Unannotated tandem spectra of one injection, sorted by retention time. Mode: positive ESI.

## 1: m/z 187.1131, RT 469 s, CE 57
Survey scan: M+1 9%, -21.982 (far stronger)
strong (>30%): 125.0208 187.1136
medium (5-30%): 69.8802 88.0216

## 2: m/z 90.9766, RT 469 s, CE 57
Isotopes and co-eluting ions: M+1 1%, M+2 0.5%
strong (>30%): 54.7102 65.8559 66.2041 74.5364

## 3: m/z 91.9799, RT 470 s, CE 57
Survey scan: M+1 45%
strong (>30%): 50.0195 50.9088 58.9823 63.0560 65.9687 68.0887 73.0645 77.0074 79.0958

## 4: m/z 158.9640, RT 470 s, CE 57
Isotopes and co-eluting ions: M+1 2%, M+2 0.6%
strong (>30%): 90.9766

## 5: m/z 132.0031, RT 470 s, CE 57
strong (>30%): 86.0964
medium (5-30%): 80.0309 80.9645 83.9820 99.8765

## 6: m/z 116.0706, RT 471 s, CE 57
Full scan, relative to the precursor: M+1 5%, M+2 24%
strong (>30%): 70.0652
medium (5-30%): 116.0706

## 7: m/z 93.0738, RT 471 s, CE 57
strong (>30%): 60.3766 66.1932 83.8897

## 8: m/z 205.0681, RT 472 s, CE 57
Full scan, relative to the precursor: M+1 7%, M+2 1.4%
strong (>30%): 205.0682
weak (<5%): 51.2655 51.2677 120.0808 149.0235

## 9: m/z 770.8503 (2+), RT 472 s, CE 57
strong (>30%): 158.9640 226.9514 362.9262 430.9132
medium (5-30%): 294.9393 498.9001 566.8861 634.8696
weak (<5%): 226.9252 702.8588 715.6575 971.3602 974.4661 1311.8481

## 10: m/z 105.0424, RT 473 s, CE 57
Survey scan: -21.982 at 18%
strong (>30%): 57.2169 66.8791 72.2813 78.8372 79.5173 88.0475

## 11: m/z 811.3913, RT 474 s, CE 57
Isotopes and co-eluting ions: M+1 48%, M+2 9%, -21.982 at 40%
strong (>30%): 811.3912
medium (5-30%): 353.2178 365.1077 424.2524
weak (<5%): 166.9270 202.8400 268.0894 282.1177 335.0961 347.0957 364.1239 382.1329 478.2681 521.2710

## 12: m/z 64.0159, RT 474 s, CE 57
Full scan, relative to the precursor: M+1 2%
strong (>30%): 61.2186

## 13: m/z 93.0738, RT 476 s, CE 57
strong (>30%): 51.3545 75.7883

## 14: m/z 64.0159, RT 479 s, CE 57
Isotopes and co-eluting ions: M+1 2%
strong (>30%): 54.2403 55.2317 55.5543 57.0364

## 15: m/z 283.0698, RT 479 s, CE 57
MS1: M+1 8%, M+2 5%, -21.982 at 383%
strong (>30%): 283.0697
weak (<5%): 83.9778 152.9588 170.0435 221.2130 239.1064

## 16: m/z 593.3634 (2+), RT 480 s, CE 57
strong (>30%): 84.0808 593.3652
medium (5-30%): 86.0963 129.1021 152.1439 176.8671 299.1985
weak (<5%): 90.3014

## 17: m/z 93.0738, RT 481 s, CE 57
strong (>30%): 51.0337 51.4312 52.4200 55.6799 82.3547

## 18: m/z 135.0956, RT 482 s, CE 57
strong (>30%): 93.0738 135.0956
medium (5-30%): 70.0952 73.0649

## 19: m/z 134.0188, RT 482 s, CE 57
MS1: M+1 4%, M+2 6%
strong (>30%): 92.0594
medium (5-30%): 89.8990 91.0580 134.0187

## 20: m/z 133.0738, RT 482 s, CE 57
strong (>30%): 90.0550 91.0582
weak (<5%): 88.0586 115.0696

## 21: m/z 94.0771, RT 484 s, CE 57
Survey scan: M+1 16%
strong (>30%): 94.0772
medium (5-30%): 67.5359 74.3440 79.3179

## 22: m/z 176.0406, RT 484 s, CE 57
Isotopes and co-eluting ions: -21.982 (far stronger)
strong (>30%): 134.0188 176.0409
medium (5-30%): 62.9819 86.9931 158.0304
weak (<5%): 95.9920

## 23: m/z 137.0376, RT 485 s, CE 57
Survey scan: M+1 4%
strong (>30%): 137.0374
medium (5-30%): 93.1174 115.9238

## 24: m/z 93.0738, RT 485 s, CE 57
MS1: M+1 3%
strong (>30%): 93.0738
medium (5-30%): 67.9050 69.7624 90.7724

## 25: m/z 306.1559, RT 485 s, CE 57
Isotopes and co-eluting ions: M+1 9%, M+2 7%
strong (>30%): 93.0739
medium (5-30%): 61.0081 88.9484 209.0895

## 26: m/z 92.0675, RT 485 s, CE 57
strong (>30%): 55.1606 61.8682 80.9902 82.7270 84.3743 92.0671

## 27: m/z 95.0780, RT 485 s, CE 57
strong (>30%): 68.0495 95.0779

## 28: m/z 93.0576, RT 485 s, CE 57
strong (>30%): 51.0863 52.6695

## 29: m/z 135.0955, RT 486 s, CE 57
strong (>30%): 93.0739 135.0960
medium (5-30%): 73.0649

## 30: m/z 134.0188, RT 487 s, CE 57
strong (>30%): 54.9208 88.0755 92.0589 104.9003 134.0193

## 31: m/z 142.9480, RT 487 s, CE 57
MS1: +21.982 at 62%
strong (>30%): 50.9393 53.5539 71.2415 82.0969 99.7237 105.5472 124.9373

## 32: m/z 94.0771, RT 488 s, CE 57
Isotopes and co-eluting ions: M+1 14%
strong (>30%): 56.7233 68.8276 73.7834 79.4316 94.0776

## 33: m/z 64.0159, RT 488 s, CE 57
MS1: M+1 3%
strong (>30%): 53.0224 53.1684 54.4756 55.9025 57.1654 57.5597 58.0338 59.2578 59.2698 59.4964 60.9153 61.0999 61.4528 62.2442

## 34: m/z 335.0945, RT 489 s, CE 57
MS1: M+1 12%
strong (>30%): 335.0944
weak (<5%): 70.0651 86.0962 90.1132 129.1021 156.0921 162.8645 191.1620 218.8141 218.8356

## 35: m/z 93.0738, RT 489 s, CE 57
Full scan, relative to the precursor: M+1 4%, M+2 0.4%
strong (>30%): 93.0737
medium (5-30%): 54.1343 55.0572 71.7306 74.7283

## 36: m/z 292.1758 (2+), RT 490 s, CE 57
strong (>30%): 70.0652
medium (5-30%): 72.0808 84.0808 129.1017 144.1020 161.1286 199.1074 227.1025 292.1756 357.2487
weak (<5%): 56.0498 84.0443 169.1333 468.2851

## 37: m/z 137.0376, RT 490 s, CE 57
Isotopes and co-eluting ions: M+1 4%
strong (>30%): 63.8876 88.0252 137.0374

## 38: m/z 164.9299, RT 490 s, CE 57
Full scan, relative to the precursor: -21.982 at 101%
strong (>30%): 62.9819 164.9300
weak (<5%): 69.0212

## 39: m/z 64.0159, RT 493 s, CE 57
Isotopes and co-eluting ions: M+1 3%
strong (>30%): 50.3580 52.1220

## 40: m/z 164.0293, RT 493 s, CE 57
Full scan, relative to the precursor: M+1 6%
strong (>30%): 62.9819 120.0032 164.0293
weak (<5%): 83.9847 158.1352

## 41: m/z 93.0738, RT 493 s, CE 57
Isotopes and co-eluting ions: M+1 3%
strong (>30%): 93.0740
medium (5-30%): 51.0526 59.9514 73.6520

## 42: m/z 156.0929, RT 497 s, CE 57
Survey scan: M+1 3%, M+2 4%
strong (>30%): 78.0310 124.0366 156.0929
medium (5-30%): 50.0141 93.0526 106.0260
weak (<5%): 110.0716

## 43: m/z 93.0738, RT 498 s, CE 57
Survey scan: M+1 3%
strong (>30%): 93.0739
medium (5-30%): 57.0149 83.9869

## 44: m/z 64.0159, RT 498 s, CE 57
strong (>30%): 50.4459 51.3268 51.6144 51.7245 52.3738 55.4575 58.0771 58.4496 58.4905 59.4817 60.0363 60.7096 61.0817 61.5947

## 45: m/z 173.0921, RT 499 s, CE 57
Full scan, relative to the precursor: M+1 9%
strong (>30%): 70.0652
medium (5-30%): 173.0921

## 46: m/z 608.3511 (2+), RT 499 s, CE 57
strong (>30%): 608.3511
medium (5-30%): 84.0444 101.0710
weak (<5%): 114.0548 115.0866 120.0809 128.0820 129.0657 152.0810 152.0942 203.1504 240.0975 257.1252 1170.6224

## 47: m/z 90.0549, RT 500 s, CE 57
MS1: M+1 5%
strong (>30%): 72.0807 90.0552

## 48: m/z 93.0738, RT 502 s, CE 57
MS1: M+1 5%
strong (>30%): 93.0739
medium (5-30%): 54.2136 80.8937

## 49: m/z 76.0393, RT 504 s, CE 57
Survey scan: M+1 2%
strong (>30%): 58.9952 76.0394

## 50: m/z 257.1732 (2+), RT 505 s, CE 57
strong (>30%): 70.0652 84.0808 129.1022
medium (5-30%): 59.6612 72.0808 86.0965 221.5339 242.1852 257.1729 416.2845
weak (<5%): 75.7930 154.6861 163.9068 205.6608

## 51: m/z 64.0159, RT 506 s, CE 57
strong (>30%): 51.0177 52.1487

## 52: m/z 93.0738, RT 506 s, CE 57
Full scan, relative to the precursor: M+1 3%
strong (>30%): 50.4712 85.6009 85.7456 88.6252 93.0739

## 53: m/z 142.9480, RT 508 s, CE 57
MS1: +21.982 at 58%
strong (>30%): 54.0649 61.0003 69.0568 100.1157 103.9014 124.9386

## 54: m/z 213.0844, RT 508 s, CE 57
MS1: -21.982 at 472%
strong (>30%): 213.0847
medium (5-30%): 70.0652 88.0755 97.0282 169.0583

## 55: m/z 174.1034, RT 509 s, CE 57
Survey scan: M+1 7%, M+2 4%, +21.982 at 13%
strong (>30%): 60.0747 61.0810 75.0300 76.0362 107.0863 174.1034
medium (5-30%): 59.0685 79.0913 81.0640 106.0801 156.0708 157.0768
weak (<5%): 77.0425 80.0575

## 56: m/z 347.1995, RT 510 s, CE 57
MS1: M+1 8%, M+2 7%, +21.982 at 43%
strong (>30%): 174.1034
medium (5-30%): 60.0746 61.0808 75.0298 76.0362 81.0640 157.0764 222.1086 265.7311 327.2436

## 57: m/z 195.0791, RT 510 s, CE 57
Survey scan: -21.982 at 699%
strong (>30%): 195.0788
medium (5-30%): 89.0595 127.0559
weak (<5%): 55.0144 96.0052 190.9949

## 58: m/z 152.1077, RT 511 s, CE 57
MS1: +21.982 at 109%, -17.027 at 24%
strong (>30%): 88.0695 89.0758 135.0812
medium (5-30%): 60.0748 61.0810 87.0633 106.1027 107.0863 134.0748 152.1078
weak (<5%): 54.9286 58.0653

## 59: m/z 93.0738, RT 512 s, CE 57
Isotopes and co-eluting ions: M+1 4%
strong (>30%): 72.6578 93.0737

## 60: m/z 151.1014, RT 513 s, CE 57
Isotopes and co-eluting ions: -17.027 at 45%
strong (>30%): 87.0632 88.0695 134.0750
medium (5-30%): 59.0685 60.0748 86.0569 105.0961 106.0800 133.0686 151.1014
weak (<5%): 58.0622

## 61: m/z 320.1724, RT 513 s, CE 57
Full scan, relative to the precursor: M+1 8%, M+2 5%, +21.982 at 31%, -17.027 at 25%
strong (>30%): 56.0028 84.0444 104.8969 130.0502 139.9333 147.0761

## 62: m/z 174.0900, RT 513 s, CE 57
strong (>30%): 60.0748 61.0811 75.0300 76.0363 107.0863 157.0769
medium (5-30%): 59.0685 77.0424 79.0914 81.0640 106.0800 156.0693
weak (<5%): 69.0306 80.0578

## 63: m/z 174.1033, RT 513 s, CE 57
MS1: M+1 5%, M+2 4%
strong (>30%): 60.0748 61.0810 75.0300 76.0362 107.0864 174.1036
medium (5-30%): 59.0685 77.0425 79.0916 81.0640 106.0800 156.0707 157.0768
weak (<5%): 80.0578

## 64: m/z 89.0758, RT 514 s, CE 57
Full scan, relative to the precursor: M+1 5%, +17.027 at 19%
strong (>30%): 61.0810 89.0758
medium (5-30%): 72.0444

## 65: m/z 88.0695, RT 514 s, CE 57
strong (>30%): 60.0748 88.0697
medium (5-30%): 70.0653

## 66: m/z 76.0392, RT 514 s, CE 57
strong (>30%): 53.8125

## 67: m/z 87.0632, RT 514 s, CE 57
strong (>30%): 59.0685 87.0632
weak (<5%): 52.9542

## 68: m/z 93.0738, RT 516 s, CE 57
strong (>30%): 53.1897 66.0716 89.1262 89.6245 93.0742

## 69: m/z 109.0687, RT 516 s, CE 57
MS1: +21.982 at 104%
strong (>30%): 63.0634
medium (5-30%): 91.0581
weak (<5%): 54.0520 95.8681 109.0685

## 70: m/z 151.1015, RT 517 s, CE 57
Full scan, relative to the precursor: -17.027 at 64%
strong (>30%): 87.0633 88.0696 134.0750
medium (5-30%): 59.0685 60.0748 86.0570 105.0961 106.0801 133.0688 151.1015
weak (<5%): 58.0622

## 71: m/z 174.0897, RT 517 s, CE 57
strong (>30%): 60.0748 61.0811 75.0300 76.0363 107.0863
medium (5-30%): 59.0686 69.0307 79.0913 81.0640 106.0799 156.0793 157.0768
weak (<5%): 128.1304 157.0634

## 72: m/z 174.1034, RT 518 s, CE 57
strong (>30%): 60.0748 61.0811 75.0300 76.0362 107.0864 174.1032
medium (5-30%): 59.0686 79.0913 81.0640 106.0800 156.0699 157.0767
weak (<5%): 80.0574 157.0628

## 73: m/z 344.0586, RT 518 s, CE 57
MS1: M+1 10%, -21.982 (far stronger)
strong (>30%): 344.0554
medium (5-30%): 152.0320 170.0423 215.0162
weak (<5%): 107.0600 121.0756 153.0645 165.0650 197.0043 197.0369 225.0673 241.0627 269.0579 326.0780

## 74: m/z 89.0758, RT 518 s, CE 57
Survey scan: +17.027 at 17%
strong (>30%): 61.0810 89.0759
medium (5-30%): 72.0445

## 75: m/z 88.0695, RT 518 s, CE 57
strong (>30%): 60.0748 88.0696
medium (5-30%): 70.0289 70.0652

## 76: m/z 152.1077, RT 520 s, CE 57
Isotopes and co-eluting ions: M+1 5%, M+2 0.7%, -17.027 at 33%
strong (>30%): 88.0695 89.0758 135.0812
medium (5-30%): 60.0747 61.0810 87.0633 106.1023 134.0751 152.1077
weak (<5%): 59.0685 107.0864

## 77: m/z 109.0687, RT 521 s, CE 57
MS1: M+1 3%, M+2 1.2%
strong (>30%): 63.0634
medium (5-30%): 91.0582
weak (<5%): 109.0684

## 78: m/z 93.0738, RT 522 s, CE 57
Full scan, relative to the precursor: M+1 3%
strong (>30%): 83.8214 89.5069

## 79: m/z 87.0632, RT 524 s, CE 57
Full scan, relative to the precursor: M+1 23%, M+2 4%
strong (>30%): 59.0685 87.0633
medium (5-30%): 70.0286
weak (<5%): 58.2376

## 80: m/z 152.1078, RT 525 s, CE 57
strong (>30%): 86.0578 87.0606 87.0633 88.0670 89.0758 106.0772 134.0729 135.0813
medium (5-30%): 59.0686 60.0719 60.0749 61.0810 105.0739 152.1071

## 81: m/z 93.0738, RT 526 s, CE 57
strong (>30%): 59.6811 63.5868 74.3560 93.0739

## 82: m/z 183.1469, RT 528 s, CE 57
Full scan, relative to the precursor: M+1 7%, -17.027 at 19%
strong (>30%): 76.1028 77.1091 120.1149 166.1204
medium (5-30%): 56.9424 72.9372 75.0966 113.9637 119.1089 121.0991 122.1307 123.1147 183.1469
weak (<5%): 131.9741

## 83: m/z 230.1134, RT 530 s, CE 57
strong (>30%): 70.0652
medium (5-30%): 213.0866 230.1134
weak (<5%): 133.0607

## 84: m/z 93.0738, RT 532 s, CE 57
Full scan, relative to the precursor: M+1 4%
strong (>30%): 59.0598 84.5697 91.5626 93.0742

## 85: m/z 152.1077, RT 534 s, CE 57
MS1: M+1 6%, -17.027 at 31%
strong (>30%): 87.0635 88.0696 89.0757 135.0812
medium (5-30%): 59.0685 60.0749 61.0811 106.1025 107.0866 134.0748 152.1077
weak (<5%): 106.0780

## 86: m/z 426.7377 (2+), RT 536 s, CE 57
strong (>30%): 70.0652
medium (5-30%): 127.0867 155.0815 398.2285 426.7378 698.3939
weak (<5%): 86.0963 212.1033 237.1353 375.2241 380.2152 389.2211 417.7354 641.3721

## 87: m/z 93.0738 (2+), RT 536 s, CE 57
strong (>30%): 57.6089 70.8828 81.0456 87.3429 93.0741 166.1726 183.8765

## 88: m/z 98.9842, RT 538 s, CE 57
strong (>30%): 98.9843
weak (<5%): 86.0930

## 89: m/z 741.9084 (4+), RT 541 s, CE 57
strong (>30%): 741.9091
medium (5-30%): 712.1452 737.4075 737.6507 910.1628 915.8419 916.1663 916.4957 948.8591 949.1895 949.5222 952.0179 952.5211
weak (<5%): 949.8501

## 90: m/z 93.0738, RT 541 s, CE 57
strong (>30%): 55.1839 93.0741

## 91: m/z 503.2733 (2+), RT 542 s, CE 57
strong (>30%): 84.0808 104.0528 503.2733
medium (5-30%): 72.0808 74.0601 129.1022 130.0863 147.1127
weak (<5%): 245.0956 381.2297 446.7488 494.2672 690.4107 761.4504

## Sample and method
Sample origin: Homo sapiens; Rickettsia parkeri
MS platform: Thermo Q Exactive HF hybrid Orbitrap
Treatment: Rickettsia parkeri infection
Strain: A549
Time: 4 days
Material: A549 cells
Sample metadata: genotype: Rickettsia parkeri & human
Dataset: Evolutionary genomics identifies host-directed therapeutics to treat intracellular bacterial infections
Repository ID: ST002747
